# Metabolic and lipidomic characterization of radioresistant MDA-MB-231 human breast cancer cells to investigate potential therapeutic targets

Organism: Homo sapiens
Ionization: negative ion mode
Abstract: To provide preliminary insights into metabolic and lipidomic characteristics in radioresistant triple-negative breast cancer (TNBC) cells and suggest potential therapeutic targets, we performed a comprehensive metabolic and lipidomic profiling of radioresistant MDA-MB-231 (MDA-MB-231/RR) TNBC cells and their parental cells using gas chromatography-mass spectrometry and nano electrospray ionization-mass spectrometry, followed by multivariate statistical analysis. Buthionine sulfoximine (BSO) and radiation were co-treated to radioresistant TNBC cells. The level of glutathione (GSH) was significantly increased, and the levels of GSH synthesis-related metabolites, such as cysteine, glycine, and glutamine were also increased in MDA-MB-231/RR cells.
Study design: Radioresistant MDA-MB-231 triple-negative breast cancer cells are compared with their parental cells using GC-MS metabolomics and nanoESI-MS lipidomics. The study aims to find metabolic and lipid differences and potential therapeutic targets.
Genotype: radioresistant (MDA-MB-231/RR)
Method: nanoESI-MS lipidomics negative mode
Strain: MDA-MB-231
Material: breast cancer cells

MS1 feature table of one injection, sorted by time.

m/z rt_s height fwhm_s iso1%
540.3 97 2.9e3 2 -
626.1 97 2.8e3 17 -
582.6 97 6.2e3 2 -
835.6 97 5.0e3 3 -
819.4 97 4.3e3 4 -
534.3 97 4.1e3 4 -
722.5 97 3.3e3 2 -
614.6 97 3.2e3 1 -
859.5 97 2.6e3 2 -
558.4 97 5.2e3 3 -
575.9 97 3.3e3 1 -
883.7 97 3.1e3 2 67
760.7 97 6.3e3 5 -
594.8 97 4.2e3 1 -
775.6 97 3.5e3 5 -
589.0 97 4.0e3 8 -
810.0 97 3.5e3 2 -
745.5 97 2.7e3 1 -
536.5 97 6.9e3 1 -
540.1 97 4.0e3 6 -
1012.4 97 3.3e3 3 52
599.2 97 2.6e3 14 -
593.4 97 4.9e3 2 -
805.7 97 4.0e3 12 -
1062.6 97 3.5e3 8 74
633.1 97 3.4e3 2 -
618.1 97 3.2e3 9 -
630.0 97 2.8e3 8 -
558.7 97 7.0e3 7 -
789.2 97 5.6e3 2 -
557.8 97 3.5e3 4 -
783.6 97 3.5e3 7 -
810.5 97 3.2e3 7 65
792.4 97 2.7e3 8 65
789.7 98 5.9e3 1 -
509.1 98 5.1e3 7 -
551.2 98 3.9e3 8 -
1040.7 98 3.2e3 15 -
834.7 98 3.1e3 7 -
1014.7 98 3.1e3 2 51
773.6 98 2.7e3 8 -
808.5 98 6.1e3 15 59
578.4 98 5.0e3 3 -
511.2 98 4.7e3 8 -
576.1 98 4.0e3 5 -
613.9 98 3.7e3 3 -
632.1 98 3.7e3 15 -
592.6 98 3.6e3 4 -
551.8 98 3.3e3 2 -
617.5 98 2.6e3 7 -
789.4 98 6.9e3 12 -
536.3 98 6.7e3 3 -
863.6 98 4.7e3 4 -
805.6 98 4.6e3 13 -
721.6 98 3.8e3 3 -
1039.6 98 2.6e3 5 -
806.5 98 4.2e3 9 -
722.6 98 3.2e3 6 -
1012.6 98 3.1e3 2 -
615.0 98 3.5e3 8 -
510.1 98 3.3e3 5 -
631.3 98 3.2e3 6 -
883.6 98 3.1e3 4 -
1063.6 98 2.7e3 26 -
719.6 98 4.9e3 6 -
590.2 98 4.6e3 8 -
784.6 98 3.5e3 8 -
776.6 98 3.0e3 4 -
837.6 98 2.7e3 5 75
639.2 98 2.6e3 9 -
818.0 98 2.6e3 4 -
538.2 98 6.0e3 10 -
758.2 98 4.5e3 15 -
744.6 98 4.4e3 1 -
757.7 98 3.8e3 3 -
888.6 98 3.3e3 3 -
693.6 98 3.0e3 7 -
833.0 98 2.8e3 8 -
552.4 98 2.8e3 1 -
560.9 99 6.8e3 7 -
1069.1 99 3.1e3 4 70
578.2 99 5.4e3 11 -
567.0 99 5.2e3 9 -
809.3 99 5.1e3 15 -
558.1 99 4.8e3 9 -
633.0 99 4.6e3 8 -
589.7 99 3.7e3 1 -
633.1 99 3.7e3 1 -
618.2 99 3.6e3 5 -
766.6 99 3.4e3 6 -
1088.5 99 2.6e3 14 -
605.1 99 2.5e3 5 -
718.6 99 5.7e3 5 -
759.5 99 5.5e3 5 -
592.2 99 5.0e3 5 -
1066.7 99 3.7e3 7 -
1068.4 99 3.2e3 10 -
716.7 99 2.8e3 5 -
864.5 99 2.8e3 5 -
629.2 99 2.7e3 2 -
610.9 99 6.8e3 7 -
607.0 99 6.2e3 12 -
608.4 99 5.9e3 3 -
533.2 99 3.1e3 9 -
591.6 99 2.9e3 2 -
810.6 99 2.9e3 1 -
606.2 99 4.2e3 6 -
776.5 99 3.6e3 4 46
742.6 99 2.7e3 6 -
774.8 99 2.6e3 1 -
568.4 99 5.2e3 2 -
511.4 99 4.9e3 2 -
593.6 99 4.4e3 2 -
534.6 99 6.6e3 2 -
581.0 99 3.4e3 5 -
598.4 99 3.2e3 5 -
624.3 99 3.2e3 5 -
579.4 99 3.0e3 4 -
626.1 99 2.9e3 6 -
567.8 99 2.9e3 1 -
640.4 99 2.6e3 4 -
790.4 99 5.0e3 11 -
748.6 99 4.8e3 5 -
775.5 99 3.4e3 6 -
615.9 100 6.9e3 9 -
718.7 100 5.5e3 1 35
552.1 100 4.1e3 10 -
750.6 100 3.8e3 7 -
591.2 100 3.3e3 7 -
861.5 100 3.1e3 3 -
833.9 100 2.9e3 2 -
776.8 100 2.9e3 1 -
832.8 100 2.6e3 9 -
760.8 100 6.8e3 8 -
590.1 100 4.8e3 7 -
632.7 100 3.4e3 7 -
510.4 100 2.9e3 9 -
507.2 100 2.7e3 6 -
805.6 100 5.0e3 8 -
557.0 100 5.0e3 4 -
774.6 100 3.3e3 2 -
1064.7 100 3.0e3 10 -
635.5 100 2.7e3 4 -
540.0 100 3.7e3 6 -
612.1 100 6.5e3 17 -
835.5 100 4.5e3 5 -
569.4 100 2.8e3 6 -
1012.8 100 2.6e3 6 -
611.1 100 6.2e3 3 -
587.9 100 5.1e3 11 -
595.5 100 4.1e3 2 -
632.3 100 3.6e3 8 -
632.6 100 3.2e3 2 -
556.3 100 3.2e3 5 -
636.1 100 2.9e3 4 -
613.0 100 5.5e3 14 -
819.3 100 3.9e3 9 51
883.6 100 3.7e3 4 -
540.2 100 3.6e3 3 -
507.1 100 2.8e3 4 -
611.8 100 5.1e3 2 -
578.0 100 5.0e3 6 -
819.6 100 4.6e3 7 -
589.2 100 4.1e3 4 -
630.9 100 3.7e3 18 -
597.2 100 3.5e3 8 -
631.4 100 3.4e3 6 -
861.8 100 3.2e3 2 -
538.5 101 5.2e3 6 -
594.9 101 4.2e3 3 -
865.5 101 3.2e3 3 -
742.7 101 2.7e3 2 -
1030.0 101 2.6e3 1 69
834.4 101 3.4e3 6 -
640.0 101 3.7e3 12 -
808.7 101 5.2e3 18 -
750.8 101 3.2e3 3 -
567.8 101 3.7e3 1 48
774.3 101 3.6e3 8 44
818.6 101 3.4e3 1 -
577.4 101 2.9e3 2 -
598.4 101 2.6e3 2 -
886.6 101 6.7e3 3 -
810.3 101 3.9e3 10 -
861.5 101 3.0e3 3 65
1014.5 101 2.8e3 2 -
863.7 101 4.5e3 4 -
758.8 101 4.0e3 1 -
597.2 101 3.4e3 4 -
805.1 101 3.1e3 2 -
832.0 101 2.9e3 8 -
751.6 101 2.7e3 2 -
593.5 101 5.5e3 3 -
611.8 101 5.0e3 6 -
722.6 101 4.8e3 8 -
790.4 101 4.7e3 6 -
761.8 101 4.4e3 1 45
746.5 101 3.2e3 6 -
804.5 101 2.9e3 5 -
887.6 102 5.4e3 4 55
818.4 102 5.0e3 7 -
1066.0 102 3.8e3 18 -
581.0 102 2.9e3 1 -
693.6 102 2.8e3 8 42
811.0 102 2.8e3 2 -
596.3 102 5.4e3 1 -
578.4 102 5.0e3 2 -
590.8 102 3.4e3 11 -
635.0 102 2.8e3 8 -
614.6 102 2.7e3 5 -
558.7 102 6.6e3 6 -
718.6 102 6.1e3 4 -
607.9 102 5.6e3 3 -
509.0 102 5.1e3 5 -
591.2 102 2.9e3 6 -
560.4 102 4.2e3 7 -
863.6 102 4.0e3 4 -
792.5 102 3.0e3 4 -
750.4 102 2.9e3 2 -
1042.3 102 2.8e3 12 -
592.9 102 2.8e3 4 -
638.0 102 2.5e3 4 -
748.6 102 5.5e3 5 -
551.3 102 3.6e3 3 -
579.9 102 3.3e3 5 -
807.2 102 6.1e3 9 -
580.4 102 4.4e3 5 -
540.2 102 3.9e3 4 39
637.1 102 3.4e3 4 -
600.4 102 3.1e3 11 -
777.5 102 3.0e3 7 71
582.7 102 6.4e3 2 -
789.5 102 6.2e3 5 55
613.1 102 6.0e3 6 -
576.1 102 4.2e3 4 -
550.1 102 4.2e3 7 -
633.0 102 4.2e3 8 -
721.6 102 3.8e3 7 -
1067.7 102 3.8e3 4 -
1066.2 102 3.4e3 11 -
723.5 102 2.8e3 4 -
760.8 103 6.1e3 2 -
567.1 103 5.0e3 6 -
558.2 103 4.8e3 6 -
888.6 103 3.5e3 6 -
745.5 103 3.3e3 8 -
641.2 103 3.2e3 4 -
886.1 103 3.2e3 1 -
1060.8 103 2.9e3 3 -
578.1 103 6.6e3 9 57
582.7 103 6.5e3 5 -
539.3 103 5.7e3 1 -
886.6 103 5.4e3 3 -
595.2 103 4.9e3 3 -
592.1 103 4.6e3 6 -
747.9 103 4.5e3 1 -
759.1 103 4.4e3 11 -
719.6 103 4.2e3 6 -
810.8 103 3.5e3 5 -
831.5 103 3.4e3 8 -
792.4 103 3.0e3 5 -
816.4 103 2.8e3 2 62
716.5 103 2.8e3 6 -
776.6 103 2.7e3 2 -
537.9 103 5.1e3 3 -
831.4 103 4.2e3 3 66
775.6 103 3.3e3 5 -
576.9 103 2.9e3 8 -
812.2 103 2.8e3 1 -
764.4 103 2.7e3 10 -
568.1 103 5.5e3 6 -
758.1 103 5.3e3 9 -
614.6 103 3.3e3 3 -
791.4 103 2.9e3 6 -
790.7 103 2.9e3 1 -
626.3 103 2.8e3 5 -
757.5 103 2.7e3 2 -
761.6 103 5.7e3 3 -
587.8 103 4.7e3 2 -
762.0 103 3.5e3 3 -
820.5 103 2.7e3 6 72
887.6 104 5.2e3 7 -
550.2 104 3.9e3 7 -
511.4 104 3.7e3 1 -
557.3 104 3.6e3 4 -
783.5 104 3.3e3 6 -
1038.6 104 3.3e3 13 -
568.7 104 3.1e3 1 -
534.3 104 4.3e3 9 -
861.6 104 2.7e3 2 -
595.2 104 5.8e3 3 -
762.5 104 3.2e3 6 52
862.7 104 2.9e3 1 -
634.1 104 2.6e3 5 -
535.7 104 6.5e3 1 -
1040.6 104 4.1e3 7 -
1063.9 104 3.3e3 2 -
806.1 104 3.2e3 8 -
605.1 104 3.0e3 3 -
776.5 104 2.8e3 2 -
552.2 104 4.3e3 7 -
863.7 104 4.0e3 4 -
550.6 104 3.7e3 1 -
508.6 104 3.0e3 4 -
509.1 104 6.2e3 4 -
590.2 104 5.0e3 7 -
598.4 104 2.9e3 2 -
834.6 104 2.7e3 8 -
556.2 104 2.7e3 3 -
536.5 104 7.0e3 1 -
613.0 104 5.3e3 15 -
609.8 104 5.0e3 2 -
600.0 104 3.2e3 3 -
511.1 104 5.0e3 5 52
618.0 104 4.1e3 7 -
633.0 104 4.0e3 3 -
746.6 104 3.1e3 7 -
611.0 105 6.8e3 7 -
557.0 105 5.6e3 10 -
607.4 105 4.7e3 4 -
1039.5 105 2.9e3 11 -
624.0 105 2.6e3 7 -
557.5 105 3.9e3 3 -
775.6 105 3.4e3 2 -
774.5 105 3.3e3 6 -
804.4 105 2.7e3 6 -
551.1 105 3.9e3 5 -
511.5 105 3.5e3 2 -
648.1 105 2.6e3 4 -
820.5 105 3.3e3 8 -
614.3 105 3.2e3 1 -
630.4 105 2.9e3 2 -
597.8 105 2.6e3 1 -
789.3 105 6.1e3 2 -
809.0 105 4.6e3 4 -
549.1 105 3.9e3 6 -
834.5 105 3.5e3 6 -
773.6 105 3.0e3 6 -
748.6 105 5.8e3 1 55
750.6 105 5.4e3 3 -
618.1 105 3.9e3 9 57
805.4 105 3.8e3 2 -
1062.4 105 3.5e3 6 -
883.5 105 3.5e3 3 60
589.8 105 3.4e3 2 -
539.6 105 3.1e3 2 -
723.6 105 2.7e3 2 -
807.5 105 7.0e3 6 74
608.1 105 6.6e3 2 -
789.4 105 5.8e3 5 -
592.2 105 5.6e3 4 -
1065.2 105 3.8e3 8 -
834.8 105 3.6e3 4 -
1065.4 105 3.4e3 23 -
1066.9 105 3.4e3 12 -
632.4 105 3.2e3 3 -
888.7 105 3.1e3 4 -
1088.5 105 3.1e3 6 -
783.2 105 3.0e3 2 -
599.2 105 2.9e3 6 -
804.4 105 2.8e3 6 -
804.7 105 2.7e3 4 -
784.0 105 4.1e3 7 -
1065.5 105 3.1e3 3 -
832.3 105 2.9e3 4 -
510.0 105 2.8e3 3 -
791.1 105 2.8e3 5 -
1014.6 105 2.6e3 4 78
642.1 105 2.6e3 1 -
1086.0 105 2.6e3 5 78
785.1 106 5.6e3 2 -
534.5 106 5.5e3 2 -
759.4 106 5.4e3 5 -
559.8 106 4.9e3 3 -
766.6 106 4.0e3 3 -
569.2 106 3.8e3 6 -
778.4 106 3.0e3 1 -
745.7 106 2.9e3 4 -
626.3 106 2.8e3 2 -
617.3 106 2.7e3 3 -
791.5 106 2.6e3 6 -
554.3 106 2.6e3 5 57
1056.7 106 2.5e3 5 97
886.7 106 6.4e3 1 -
578.4 106 6.2e3 1 -
809.7 106 4.6e3 11 -
834.5 106 3.9e3 2 -
640.1 106 3.7e3 6 -
762.4 106 3.5e3 8 66
1063.5 106 3.2e3 5 -
1041.6 106 3.1e3 11 -
510.2 106 3.1e3 15 -
598.1 106 3.0e3 6 -
642.1 106 2.8e3 10 -
1061.3 106 2.8e3 7 -
1043.4 106 2.6e3 8 -
783.8 106 5.0e3 4 -
556.7 106 4.9e3 3 -
776.5 106 4.6e3 2 -
614.1 106 4.5e3 11 -
